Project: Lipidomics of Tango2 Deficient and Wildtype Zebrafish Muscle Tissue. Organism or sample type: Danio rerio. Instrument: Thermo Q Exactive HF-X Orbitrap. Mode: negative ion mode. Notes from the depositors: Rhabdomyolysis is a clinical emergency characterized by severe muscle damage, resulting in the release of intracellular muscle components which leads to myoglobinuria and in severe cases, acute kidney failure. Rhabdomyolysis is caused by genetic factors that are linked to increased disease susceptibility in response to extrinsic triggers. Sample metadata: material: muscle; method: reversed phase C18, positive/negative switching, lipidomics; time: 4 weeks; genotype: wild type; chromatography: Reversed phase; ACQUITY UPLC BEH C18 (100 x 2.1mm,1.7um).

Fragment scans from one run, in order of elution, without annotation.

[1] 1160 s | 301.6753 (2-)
60.671 (287)
64.817 (124)
83.719 (120)
103.242 (146)
112.985 (179)
175.026 (149)
199.981 (122)
217.008 (1000)
221.843 (449)
223.840 (183)
245.739 (115)
248.869 (154)
250.864 (175)
262.883 (228)
263.889 (953)
265.888 (484)
274.027 (129)
291.977 (146)

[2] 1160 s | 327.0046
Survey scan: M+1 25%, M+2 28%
217.003 (146)
286.992 (93)
307.000 (259)
327.005 (1000)

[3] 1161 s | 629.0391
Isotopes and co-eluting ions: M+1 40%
60.939 (20)
60.942 (25)
150.016 (12)
153.950 (13)
187.776 (11)
250.062 (13)
540.039 (13)
609.037 (29)
629.039 (1000)

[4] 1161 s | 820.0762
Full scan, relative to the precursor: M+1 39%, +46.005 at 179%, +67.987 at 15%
162.876 (132)
199.923 (121)
219.002 (519)
349.859 (142)
371.731 (133)
451.212 (149)
482.999 (149)
524.750 (124)
598.973 (153)
820.073 (1000)

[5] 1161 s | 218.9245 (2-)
60.757 (256)
61.987 (393)
80.916 (226)
127.870 (271)
128.870 (336)
129.867 (662)
160.841 (535)
161.857 (225)
174.990 (764)
175.037 (350)
184.876 (425)
190.991 (214)
198.982 (413)
201.835 (1000)
201.879 (379)
202.886 (354)
215.942 (343)
215.969 (861)

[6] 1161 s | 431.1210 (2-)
57.008 (55)
60.622 (92)
75.370 (55)
99.566 (61)
118.372 (56)
137.815 (53)
160.841 (105)
173.058 (405)
199.037 (712)
218.024 (232)
226.089 (51)
231.010 (91)
231.075 (1000)
350.990 (63)
390.997 (94)
411.004 (237)
416.030 (57)
431.122 (187)

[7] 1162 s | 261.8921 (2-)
60.619 (38)
99.925 (39)
153.869 (46)
160.842 (166)
202.887 (57)
210.893 (88)
218.007 (39)
218.033 (130)
219.845 (1000)
220.854 (59)
223.840 (525)
224.908 (77)
225.836 (75)
228.903 (224)
242.919 (170)
246.869 (417)
261.893 (560)
279.857 (161)

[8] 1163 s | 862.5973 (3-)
215.583 (1000)
367.304 (85)

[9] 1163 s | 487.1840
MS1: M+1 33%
60.032 (58)
73.040 (715)
85.040 (87)
171.198 (55)
173.058 (70)
229.813 (56)
259.107 (1000)
268.758 (54)
487.185 (587)

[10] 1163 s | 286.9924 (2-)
53.626 (24)
55.721 (24)
59.024 (23)
59.421 (25)
60.716 (51)
107.486 (22)
148.748 (23)
216.402 (247)
236.996 (40)
266.983 (148)
286.992 (1000)
289.917 (27)
305.004 (36)

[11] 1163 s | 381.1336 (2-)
57.384 (32)
59.642 (34)
60.617 (47)
68.273 (35)
73.271 (32)
80.597 (38)
89.660 (37)
96.959 (45)
110.356 (35)
154.053 (106)
208.076 (134)
218.126 (219)
240.066 (116)
269.873 (41)
335.398 (43)
340.987 (56)
360.994 (49)
381.134 (1000)

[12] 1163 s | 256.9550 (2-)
60.617 (34)
138.964 (68)
154.959 (30)
166.959 (140)
182.954 (218)
210.949 (396)
213.015 (37)
218.107 (54)
219.845 (489)
220.845 (372)
221.842 (1000)
228.960 (192)
